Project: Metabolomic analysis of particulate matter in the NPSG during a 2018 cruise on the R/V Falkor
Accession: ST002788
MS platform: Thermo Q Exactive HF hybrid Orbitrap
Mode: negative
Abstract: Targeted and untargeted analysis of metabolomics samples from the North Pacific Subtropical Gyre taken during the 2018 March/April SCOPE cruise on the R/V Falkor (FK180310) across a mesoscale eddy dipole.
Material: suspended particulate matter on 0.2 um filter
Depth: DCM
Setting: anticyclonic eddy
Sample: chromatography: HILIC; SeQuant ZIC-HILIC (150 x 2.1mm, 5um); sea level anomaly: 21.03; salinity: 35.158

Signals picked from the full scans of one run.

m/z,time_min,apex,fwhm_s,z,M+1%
182.923,20.28,1.2e5,9,-,-
182.962,20.28,1.1e5,12,-,-
365.884,20.30,2.9e5,19,-,-
270.917,20.30,1.7e5,14,-,-
485.839,20.30,1.6e5,9,-,-
206.937,20.31,3.4e5,26,-,-
208.953,20.31,2.1e5,24,-,-
398.870,20.33,2.8e5,30,-,-
90.009,20.34,6.9e5,5,-,-
81.045,20.34,6.8e5,20,-,-
162.066,20.34,6.1e5,4,-,-
93.008,20.34,6.1e5,13,-,-
150.066,20.34,5.8e5,9,-,-
121.040,20.34,5.6e5,8,-,-
98.024,20.34,5.6e5,8,-,-
123.055,20.34,5.5e5,10,-,-
108.019,20.34,5.2e5,13,-,-
147.067,20.34,5.0e5,6,-,-
189.078,20.34,4.9e5,8,-,-
149.046,20.34,4.8e5,12,-,-
97.040,20.34,4.8e5,8,-,-
186.078,20.34,4.3e5,9,-,-
137.035,20.34,4.1e5,12,-,-
69.008,20.34,4.0e5,9,-,-
160.051,20.34,3.9e5,6,-,-
119.024,20.34,3.8e5,23,-,-
67.029,20.34,3.6e5,5,-,-
116.024,20.34,3.6e5,17,-,-
140.046,20.34,3.5e5,5,-,-
161.046,20.34,3.2e5,14,-,-
152.046,20.34,3.0e5,13,-,-
96.008,20.34,3.0e5,7,-,-
133.040,20.34,3.0e5,30,-,-
202.073,20.34,2.9e5,6,-,-
172.062,20.34,2.8e5,12,-,-
120.019,20.34,2.8e5,11,-,-
123.019,20.34,2.6e5,6,-,-
76.987,20.34,2.5e5,13,-,-
190.073,20.34,2.5e5,14,-,-
173.083,20.34,2.5e5,6,-,-
198.078,20.34,2.3e5,26,-,-
135.030,20.34,1.9e5,6,-,-
191.057,20.34,1.7e5,6,-,-
537.821,20.36,2.2e5,21,-,-
61.998,20.36,1.8e5,10,-,-
310.878,20.36,1.3e5,4,-,-
127.039,20.36,1.3e5,10,-,-
392.855,20.37,2.0e5,11,-,-
118.040,20.39,6.9e5,46,-,-
394.851,20.39,6.5e5,46,-,-
110.035,20.39,6.0e5,8,-,-
590.804,20.39,4.9e5,18,-,-
111.019,20.39,4.0e5,6,-,-
286.891,20.39,3.5e5,56,-,-
353.896,20.39,3.5e5,49,-,-
216.089,20.39,3.2e5,7,-,-
138.030,20.39,3.2e5,6,-,-
166.061,20.39,2.4e5,6,-,-
94.029,20.39,2.3e5,17,-,-
114.019,20.39,2.2e5,8,-,-
134.071,20.39,2.1e5,13,-,-
84.008,20.39,1.9e5,45,-,-
434.844,20.40,4.8e5,53,-,-
125.035,20.40,4.7e5,10,-,-
159.067,20.40,3.7e5,5,-,-
557.816,20.40,3.4e5,18,-,-
458.859,20.42,6.8e5,54,1,23
239.930,20.42,4.1e5,41,-,-
246.898,20.42,3.7e5,48,-,-
504.834,20.42,2.9e5,16,-,-
454.854,20.42,1.3e5,6,-,-
304.404,20.43,6.9e5,22,-,-
708.267,20.43,2.0e5,8,-,-
140.933,20.43,1.6e5,10,-,-
237.932,20.43,1.4e5,15,-,-
284.905,20.45,3.6e5,17,-,-
82.974,20.45,2.5e5,33,-,-
313.903,20.46,4.9e5,32,-,-
411.369,20.46,1.7e5,12,-,-
74.961,20.48,2.5e5,24,-,-
431.856,20.48,1.8e5,21,-,-
270.942,20.48,1.8e5,13,-,-
312.892,20.48,1.7e5,8,-,-
134.972,20.48,1.6e5,9,-,-
761.749,20.49,1.7e5,8,-,-
443.354,20.51,4.9e5,62,-,-
61.027,20.51,3.2e5,66,-,-
177.077,20.51,2.7e5,13,-,-
164.046,20.51,2.1e5,12,-,-
591.804,20.51,2.0e5,8,-,-
80.916,20.51,1.4e5,8,-,-
178.061,20.51,1.4e5,10,-,-
162.425,20.51,1.0e5,5,-,-
180.926,20.52,3.5e5,50,-,-
251.919,20.52,3.1e5,38,-,-
525.833,20.52,2.9e5,22,-,-
270.917,20.52,2.3e5,17,-,-
259.920,20.52,2.0e5,6,-,-
90.009,20.54,3.9e5,12,-,-
93.008,20.54,3.6e5,14,-,-
310.935,20.54,1.8e5,9,-,-
352.862,20.55,2.2e5,40,-,-
246.942,20.55,1.8e5,4,-,-
463.849,20.57,6.0e5,40,-,-
689.441,20.57,3.5e5,7,-,-
500.816,20.57,3.3e5,33,-,-
177.946,20.57,2.3e5,11,-,-
379.876,20.57,2.3e5,7,-,-
380.871,20.57,2.2e5,8,-,-
459.861,20.57,1.6e5,9,-,-
390.871,20.58,6.0e5,61,-,-
220.950,20.58,2.5e5,32,-,-
288.887,20.58,2.0e5,39,-,-
100.039,20.58,1.5e5,5,-,-
304.902,20.60,6.0e5,27,-,-
288.920,20.60,3.0e5,41,-,-
202.073,20.60,1.6e5,12,-,-
208.953,20.61,3.0e5,6,-,-
241.921,20.61,2.1e5,8,-,-
814.231,20.61,1.9e5,15,-,-
516.332,20.63,6.8e5,8,-,-
842.723,20.63,3.1e5,29,-,-
114.019,20.63,2.8e5,4,-,-
166.061,20.63,2.5e5,12,-,-
96.008,20.63,1.9e5,11,-,-
337.888,20.64,6.6e5,52,-,-
284.408,20.64,4.4e5,51,-,-
354.892,20.64,3.8e5,21,-,-
287.923,20.64,2.8e5,36,-,-
527.330,20.64,2.8e5,8,-,-
752.756,20.64,2.2e5,10,-,-
99.019,20.64,2.2e5,8,-,-
860.048,20.64,2.0e5,6,-,-
273.925,20.64,1.9e5,8,-,-
98.024,20.65,4.3e5,6,-,-
111.019,20.65,2.9e5,11,-,-
81.014,20.65,1.6e5,14,-,-
113.034,20.65,1.6e5,9,-,-
98.035,20.65,1.5e5,6,-,-
101.060,20.65,1.2e5,9,-,-
76.987,20.67,1.4e5,13,-,-
629.784,20.69,4.0e5,5,-,-
337.906,20.69,2.0e5,9,-,-
747.789,20.69,1.7e5,8,-,-
379.875,20.69,1.5e5,7,-,-
735.751,20.69,1.5e5,4,-,-
199.170,20.69,1.4e5,7,-,-
443.853,20.70,4.1e5,30,-,-
719.096,20.70,2.9e5,9,-,-
392.855,20.70,2.2e5,17,-,-
61.009,20.70,1.8e5,55,-,-
114.935,20.73,2.7e5,58,-,-
516.832,20.74,5.8e5,47,-,-
724.766,20.74,4.3e5,15,-,-
825.229,20.74,4.2e5,12,-,-
186.972,20.74,1.5e5,10,-,-
569.315,20.76,5.6e5,12,-,-
60.957,20.76,2.9e5,30,-,-
61.036,20.76,2.5e5,5,-,-
164.046,20.76,1.9e5,6,-,-
161.046,20.76,1.9e5,5,-,-
692.782,20.76,1.8e5,18,-,-
150.030,20.76,1.5e5,19,-,-
60.983,20.77,7.0e5,5,-,-
121.051,20.77,6.1e5,8,-,-
133.051,20.77,5.2e5,4,-,-
314.917,20.77,2.7e5,36,-,-
705.799,20.77,2.3e5,10,-,-
119.024,20.77,1.5e5,4,-,-
270.942,20.79,2.1e5,12,-,-
598.795,20.79,1.9e5,10,-,-
549.818,20.80,5.3e5,44,-,-
177.078,20.80,2.8e5,8,-,-
728.262,20.80,2.7e5,22,-,-
75.993,20.80,1.5e5,11,-,-
86.024,20.82,6.0e5,6,-,-
111.055,20.82,4.6e5,11,-,-
171.960,20.82,4.1e5,12,-,-
114.019,20.82,2.7e5,8,-,-
225.968,20.82,1.9e5,13,-,-
166.061,20.82,1.7e5,8,-,-
73.028,20.82,1.6e5,7,-,-
402.372,20.83,2.8e5,6,-,-
74.961,20.83,2.2e5,6,-,-
292.912,20.83,2.0e5,16,-,-
91.021,20.83,1.8e5,5,-,-
622.297,20.85,4.8e5,29,-,-
675.778,20.85,3.2e5,20,-,-
527.831,20.85,3.0e5,5,-,-
398.869,20.85,2.2e5,7,-,-
376.869,20.85,2.0e5,4,-,-
207.953,20.85,1.9e5,11,-,-
357.885,20.86,7.0e5,38,-,-
728.762,20.86,2.8e5,10,-,-
315.902,20.86,1.7e5,6,-,-
227.342,20.88,3.6e5,27,-,-
147.067,20.88,2.2e5,25,-,-
87.044,20.88,1.8e5,5,-,-
312.876,20.88,1.8e5,11,-,-
379.876,20.88,1.4e5,8,-,-
